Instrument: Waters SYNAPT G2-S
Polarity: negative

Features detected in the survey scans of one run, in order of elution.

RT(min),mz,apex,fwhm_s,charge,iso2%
11.41,209.079,2.7e2,26,-,-
11.41,323.190,2.3e2,6,-,-
11.45,567.016,5.6e2,52,-,-
11.45,836.581,3.2e2,6,-,-
11.45,293.010,2.5e2,18,-,-
11.46,200.986,8.5e2,17,-,-
11.48,313.173,3.4e2,8,-,-
11.48,332.921,3.3e2,17,-,-
11.50,491.356,2.4e2,21,-,-
11.51,411.218,1.8e3,5,-,-
11.51,412.219,9.0e2,4,-,-
11.51,353.160,2.8e2,12,-,-
11.51,320.031,2.3e2,6,-,-
11.53,322.044,2.9e2,7,-,-
11.53,335.187,2.5e2,19,-,-
11.56,411.239,8.7e2,9,1,-
11.56,280.971,3.9e2,8,-,-
11.56,149.995,2.9e2,28,-,-
11.56,215.001,2.7e2,9,-,-
11.58,481.297,5.7e2,8,1,-
11.59,178.051,4.3e2,33,-,-
11.59,405.189,4.3e2,11,-,-
11.59,531.060,3.4e2,11,-,-
11.59,382.170,2.6e2,6,-,-
11.59,328.128,2.5e2,16,-,-
11.61,307.193,2.4e3,15,1,10
11.61,481.293,6.3e2,5,-,-
11.63,416.879,2.2e2,11,-,-
11.65,552.042,2.8e2,9,-,-
11.65,375.179,2.5e2,11,-,-
11.66,695.538,5.2e2,9,-,-
11.66,296.946,3.5e2,15,-,-
11.66,552.047,2.9e2,15,-,-
11.68,531.066,3.0e2,10,-,-
11.71,455.264,4.9e2,10,-,-
11.71,349.002,3.3e2,11,-,-
11.71,411.345,2.9e2,5,-,-
11.71,696.544,2.8e2,11,-,-
11.74,279.162,3.8e2,18,-,-
11.74,218.995,3.1e2,7,-,-
11.74,499.287,2.5e2,9,-,-
11.76,836.572,4.1e2,9,-,-
11.76,367.156,3.7e2,22,-,-
11.76,409.142,3.7e2,20,-,-
11.76,244.975,3.5e2,12,-,-
11.76,394.173,2.7e2,15,-,-
11.79,382.175,2.5e2,18,-,-
11.79,357.155,2.4e2,5,-,-
11.79,313.110,2.2e2,9,-,-
11.81,327.179,1.0e3,22,1,-
11.81,158.082,2.3e2,50,-,-
11.83,327.191,5.0e2,21,-,-
11.83,449.212,2.5e2,8,-,-
11.85,393.168,1.2e3,19,-,-
11.85,353.162,3.1e2,13,-,-
11.85,283.262,2.8e2,9,-,-
11.86,425.235,2.6e2,5,-,-
11.86,299.095,2.3e2,17,-,-
11.90,184.098,2.3e2,39,-,-
11.93,681.524,2.8e2,15,-,-
11.94,187.097,3.5e2,23,-,-
11.94,153.019,2.7e2,28,-,-
11.94,233.972,2.6e2,42,-,-
11.94,351.017,2.5e2,16,-,-
11.98,218.998,4.2e2,9,-,-
11.98,424.976,3.4e2,14,-,-
11.98,215.992,3.3e2,24,-,-
11.99,351.219,8.2e2,14,-,-
11.99,333.005,2.5e2,36,-,-
11.99,201.496,2.2e2,21,-,-
12.01,425.254,2.1e3,11,1,9
12.01,335.021,2.2e2,13,-,-
12.03,481.295,3.4e2,10,-,-
12.03,228.009,2.7e2,15,-,-
12.03,454.949,2.6e2,13,-,-
12.05,349.203,6.0e2,13,-,-
12.05,310.173,2.9e2,10,-,-
12.05,573.023,2.6e2,11,-,-
12.05,208.992,2.4e2,17,-,-
12.05,357.155,2.3e2,11,-,-
12.06,321.209,2.6e3,14,1,-
12.06,231.014,4.0e2,8,-,-
12.06,332.919,3.0e2,14,-,-
12.06,208.494,2.7e2,3,-,-
12.06,493.237,2.6e2,7,-,-
12.11,306.917,3.0e2,10,-,-
12.11,866.498,2.3e2,32,-,-
12.14,339.127,3.1e2,8,-,-
12.14,354.202,2.6e2,19,-,-
12.18,469.280,7.2e2,11,1,-
12.19,865.492,3.4e2,57,-,-
12.19,353.203,2.8e2,10,-,-
12.19,313.110,2.6e2,14,-,-
12.21,335.224,5.5e2,29,-,-
12.21,552.046,2.9e2,13,-,-
12.23,339.123,3.0e2,9,-,-
12.23,384.934,2.4e2,9,-,-
12.23,236.960,2.4e2,9,-,-
12.23,245.012,2.4e2,9,-,-
12.25,382.174,3.5e2,17,-,-
12.26,385.189,3.1e2,12,-,-
12.26,358.998,2.6e2,24,-,-
12.26,865.503,2.5e2,10,-,-
12.29,395.245,7.6e2,11,-,-
12.31,335.021,3.0e2,8,-,-
12.31,425.361,2.9e2,6,-,-
12.31,342.141,2.4e2,10,-,-
12.31,186.930,2.2e2,43,-,-
12.33,340.201,1.2e3,28,1,-
12.33,467.406,2.2e2,8,-,-
12.34,174.000,3.7e2,13,-,-
12.34,695.544,2.6e2,8,-,-
12.34,259.995,2.3e2,36,-,-
12.34,220.955,2.2e2,39,-,-
12.36,513.306,4.9e2,14,-,-
12.36,491.358,2.7e2,18,-,-
12.38,136.892,3.8e2,21,-,-
12.38,312.173,3.0e2,14,-,-
12.38,206.984,2.6e2,11,-,-
12.38,452.930,2.2e2,30,-,-
12.39,407.185,5.0e2,21,-,-
12.39,341.195,4.0e2,15,-,-
12.39,367.011,2.4e2,21,-,-
12.43,327.125,8.0e2,111,-,-
12.43,357.157,2.6e2,10,-,-
12.45,484.868,2.4e2,13,-,-
12.47,100.934,6.4e2,76,-,-
12.47,337.039,4.2e2,9,-,-
12.47,382.172,2.9e2,13,-,-
12.47,322.892,2.9e2,26,-,-
12.49,369.166,2.9e2,7,-,-
12.49,351.015,2.5e2,21,-,-
12.51,530.069,8.0e2,6,-,-
12.51,384.192,5.3e2,6,-,-
12.53,425.361,1.1e3,5,-,-
12.53,365.234,6.3e2,17,1,-
12.53,525.286,5.2e2,5,1,-
12.53,187.097,4.2e2,28,-,-
12.54,354.143,4.0e2,13,-,-
12.58,439.271,4.8e2,8,-,-
12.58,332.920,3.2e2,45,-,-
12.58,257.048,3.1e2,42,-,-
12.59,208.495,3.9e2,25,-,-
12.59,214.965,2.4e2,10,-,-
12.61,158.083,2.4e2,6,-,-
12.61,214.974,2.3e2,23,-,-
12.63,367.157,3.5e2,33,-,-
12.63,322.889,2.5e2,10,-,-
12.66,128.929,3.1e2,14,-,-
12.69,418.022,2.4e2,6,-,-
12.73,439.250,1.1e3,5,1,19
12.73,333.004,2.5e2,22,-,-
12.73,483.295,2.3e2,11,-,-
12.74,326.185,3.4e2,11,-,-
12.76,681.521,3.0e2,9,1,-
12.76,220.954,2.5e2,24,-,-
12.76,484.867,2.5e2,20,-,-
12.76,383.352,2.2e2,4,-,-
12.78,531.068,2.6e2,14,-,-
12.78,213.015,2.6e2,35,-,-
12.79,418.027,2.3e2,6,-,-
12.81,416.995,2.2e2,9,-,-
12.84,808.538,3.2e2,19,-,-
12.86,215.991,5.4e2,18,-,-
12.86,206.986,3.2e2,10,-,-
12.87,886.603,4.5e2,7,-,-
12.89,353.032,6.4e2,39,-,-
12.91,339.127,2.6e2,28,-,-
12.93,424.976,4.5e2,29,-,-
12.93,283.264,2.6e2,20,-,-
12.94,409.259,3.7e2,14,-,-
12.94,834.553,2.4e2,19,-,-
12.94,353.215,2.3e2,12,-,-
12.96,231.013,4.2e2,14,-,-
12.96,214.966,2.8e2,14,-,-
12.98,886.598,5.4e2,12,1,-
12.99,439.375,5.6e2,9,1,-
12.99,539.298,3.3e2,5,-,-
12.99,369.172,3.2e2,35,-,-
13.02,224.001,4.5e2,16,-,-
13.04,337.037,1.0e3,34,-,-
13.04,481.421,5.1e2,8,1,-
13.04,299.093,2.8e2,20,-,-
13.06,384.189,7.9e2,84,-,-
13.06,342.142,3.0e2,20,-,-
13.06,209.080,2.7e2,22,-,-
13.06,465.297,2.4e2,14,-,-
13.07,266.151,5.9e2,21,-,-
13.07,836.571,2.2e2,16,-,-
13.09,206.983,4.4e2,8,-,-
13.09,157.012,3.9e2,17,-,-
13.09,321.208,3.3e2,15,-,-
13.09,357.160,3.0e2,14,-,-
13.11,491.354,3.1e2,42,-,-
13.11,233.972,3.1e2,22,-,-
13.13,193.086,3.6e2,20,-,-
13.14,454.969,2.6e2,20,-,-
13.16,382.173,3.9e2,17,-,-
13.16,667.505,2.8e2,7,-,-
13.18,353.162,2.8e2,12,-,-
13.22,257.048,2.9e2,12,-,-
13.22,214.979,2.6e2,9,-,-
13.24,865.493,6.7e2,17,1,-
13.24,397.224,4.0e2,8,-,-
13.24,453.285,2.4e2,6,-,-
13.24,144.045,2.4e2,19,-,-
13.26,135.971,7.2e2,57,-,-
13.26,218.986,4.6e2,6,-,-
13.26,187.098,3.1e2,13,-,-
13.26,279.160,3.0e2,10,-,-
13.27,146.965,7.6e2,4,-,-
13.27,352.024,6.7e2,6,-,-
13.27,279.165,3.4e2,11,-,-
13.27,117.929,2.9e2,5,-,-
13.29,208.992,3.6e3,3,-,-
13.29,258.991,3.1e3,5,1,-
13.29,167.008,3.1e3,3,-,-
13.29,228.009,3.1e3,3,-,-
13.29,333.006,2.7e3,3,-,-
13.29,121.029,2.7e3,4,-,-
13.29,377.069,2.6e3,3,-,-
13.29,222.981,2.3e3,3,-,-
13.29,201.993,2.1e3,5,-,-
13.29,176.013,2.1e3,3,-,-
13.29,551.042,1.9e3,5,1,-
13.29,183.003,1.9e3,3,-,-
13.29,116.928,1.9e3,9,-,-
13.29,485.016,1.8e3,3,-,-
13.29,452.934,1.7e3,3,-,-
13.29,168.016,1.6e3,3,-,-
13.29,343.024,1.5e3,3,-,-
13.29,393.062,1.5e3,5,-,-
13.29,252.041,1.5e3,3,-,-
13.29,223.988,1.4e3,3,-,-
13.29,224.002,1.4e3,3,-,-
13.29,468.948,1.4e3,3,-,-
13.29,253.049,1.4e3,3,-,-
13.29,452.991,1.4e3,3,-,-
13.29,230.996,1.3e3,3,-,-
13.29,119.050,1.1e3,3,-,-
13.29,479.005,1.1e3,3,-,-
13.29,280.973,1.1e3,5,-,-
13.29,442.948,1.1e3,3,-,-
13.29,484.922,1.1e3,3,-,-
13.29,241.086,1.0e3,4,-,-
13.29,419.027,9.4e2,3,-,-
13.29,232.976,9.4e2,4,-,-
13.29,228.981,9.3e2,3,-,-
13.29,358.998,8.8e2,3,-,-
13.29,322.892,7.8e2,3,-,-
13.29,149.995,7.3e2,3,-,-
13.29,137.024,7.1e2,5,-,-
13.29,468.963,6.5e2,5,-,-
13.29,434.943,6.3e2,4,-,-
13.29,466.910,5.5e2,3,-,-
13.29,541.025,4.9e2,3,-,-
13.29,370.982,4.4e2,3,-,-
13.29,494.977,4.2e2,5,-,-
13.29,296.947,4.0e2,12,-,-
13.29,495.000,3.9e2,3,-,-
13.29,375.012,3.8e2,5,-,-
13.29,174.995,3.7e2,4,-,-
13.29,468.923,3.4e2,4,-,-
13.29,642.910,2.7e2,4,-,-
13.29,283.985,2.5e2,4,-,-
13.31,306.918,1.8e3,3,-,-
13.31,204.981,1.1e3,6,-,-
13.31,238.931,5.4e2,6,-,-
13.31,102.956,4.0e2,5,-,-
13.33,180.973,2.7e3,4,-,-
13.33,332.920,2.4e3,5,-,-
13.33,264.933,1.8e3,4,-,-
13.33,186.929,8.8e2,5,-,-
13.33,571.286,5.7e2,5,-,-
13.36,146.961,2.5e3,6,-,-
13.36,454.837,1.4e3,4,-,-
13.36,338.857,9.6e2,6,-,-
13.36,178.948,3.7e2,8,-,-
13.36,102.971,2.8e2,9,-,-
13.39,450.838,3.5e2,11,-,-
13.41,310.869,4.5e2,8,-,-
13.41,294.885,2.8e2,15,-,-
13.41,443.932,2.5e2,6,-,-
13.42,312.856,2.7e2,16,-,-
13.44,116.928,1.1e3,11,-,-
13.44,200.881,3.3e2,7,-,-
13.44,429.027,2.6e2,8,-,-
13.46,258.991,7.2e2,12,-,-
13.46,232.976,3.2e2,11,-,-
13.46,154.895,3.0e2,8,-,-
13.47,541.024,3.3e2,11,-,-
13.47,555.041,2.9e2,10,-,-
13.49,310.857,7.0e2,10,-,-
13.49,205.978,5.7e2,5,-,-
13.49,199.007,4.9e2,10,-,-
13.49,206.986,4.8e2,6,-,-
13.49,215.002,4.7e2,9,-,-
13.49,200.985,4.4e2,9,-,-
13.49,324.862,4.0e2,4,-,-
13.49,343.913,3.4e2,24,-,-
13.49,400.999,3.4e2,5,-,-
13.51,200.995,1.4e3,8,2,-
13.51,160.842,1.3e3,4,-,-
13.51,321.042,1.3e3,7,1,-
13.51,207.994,1.2e3,8,2,-
13.51,320.034,9.2e2,7,-,-
13.51,215.991,6.0e2,4,-,-
13.51,276.895,6.0e2,13,-,-
13.51,173.998,4.7e2,6,-,-
13.51,582.979,4.2e2,10,-,-
13.51,353.032,4.0e2,9,-,-
13.51,134.865,3.5e2,15,-,-
13.51,316.813,3.1e2,5,-,-
13.53,422.980,1.3e3,8,-,-
13.53,162.839,9.8e2,7,-,-
13.53,186.856,8.0e2,8,-,-
13.53,160.018,6.5e2,8,-,-
13.53,184.876,5.7e2,7,-,-
13.53,326.828,5.4e2,11,-,-
13.53,136.910,5.1e2,11,-,-
13.53,170.871,4.8e2,7,-,-
13.53,188.855,4.6e2,7,-,-
13.53,126.881,4.3e2,7,-,-
13.53,332.783,3.9e2,5,-,-
13.53,273.076,3.6e2,10,-,-
13.53,500.921,3.1e2,8,-,-
13.53,128.877,3.0e2,7,-,-
13.54,180.899,1.2e3,10,-,-
13.54,172.866,5.3e2,6,-,-
13.54,182.897,4.4e2,9,-,-
13.54,213.975,4.2e2,7,-,-
13.54,328.829,3.4e2,6,-,-
13.54,218.869,3.2e2,11,-,-
13.54,472.760,3.2e2,8,-,-
13.54,557.901,3.0e2,10,-,-
13.57,320.885,2.5e3,13,-,-
13.57,340.834,1.5e3,10,-,-
13.57,411.975,1.5e3,23,1,-
13.57,262.857,8.5e2,10,-,-
13.57,466.813,6.6e2,11,-,-
13.57,410.799,3.6e2,12,-,-
13.57,206.972,2.9e2,22,-,-
13.57,470.789,2.4e2,10,-,-
13.57,250.841,2.2e2,18,-,-
13.59,146.939,3.1e3,12,1,-
13.59,554.715,6.7e2,8,-,-
13.59,482.784,5.9e2,8,-,-
13.59,335.860,5.2e2,9,-,-
13.59,408.820,4.7e2,9,-,-
13.59,334.861,4.6e2,11,-,-
13.59,408.787,3.9e2,9,-,-
13.59,188.933,3.7e2,12,-,-
13.59,556.717,2.9e2,8,-,-
13.59,148.900,2.6e2,19,-,-
13.59,144.943,2.5e2,10,-,-
13.59,283.263,2.3e2,11,-,-
13.61,150.915,1.0e3,14,-,-
13.61,240.910,6.2e2,17,-,-
13.61,303.861,5.6e2,8,-,-
13.61,166.910,5.0e2,14,-,-
13.61,258.914,4.4e2,8,-,-
13.61,486.762,4.1e2,10,-,-
13.61,340.854,3.9e2,10,-,-
13.61,482.791,3.8e2,8,-,-
13.61,189.931,3.1e2,13,-,-
13.61,346.790,3.1e2,11,-,-
13.61,296.844,3.0e2,5,-,-
13.61,556.729,3.0e2,9,-,-
13.61,132.868,2.8e2,15,-,-
13.61,540.758,2.5e2,13,-,-
13.61,341.817,2.5e2,13,-,-
13.61,488.743,2.4e2,6,-,-
13.62,342.813,2.0e3,12,1,19
13.62,102.949,1.8e3,15,-,-
13.62,194.905,1.5e3,18,-,-
13.62,263.864,6.0e2,11,-,-
13.62,476.770,5.0e2,10,-,-
13.62,308.862,4.8e2,12,-,-
13.62,294.830,3.9e2,12,-,-
13.62,340.817,2.7e2,20,-,-
13.62,187.941,2.6e2,19,-,-
13.62,231.930,2.3e2,13,-,-
13.64,307.855,8.0e2,11,-,-
13.64,298.824,7.9e2,13,-,-
13.64,348.770,4.7e2,13,-,-
13.64,180.972,3.7e2,20,-,-
13.64,282.853,3.1e2,12,-,-
13.64,217.860,3.1e2,17,-,-
13.64,194.890,2.9e2,13,-,-
13.64,478.785,2.8e2,14,-,-
13.64,254.836,2.6e2,4,-,-
13.64,394.826,2.5e2,15,-,-
13.64,193.898,2.5e2,19,-,-
13.64,388.872,2.4e2,15,-,-
13.66,196.884,2.6e3,26,-,-
13.66,168.890,1.7e3,33,-,-
13.66,282.851,3.7e2,21,-,-
13.66,472.768,3.3e2,8,-,-
13.66,342.834,3.1e2,15,-,-
13.66,453.782,2.8e2,11,-,-
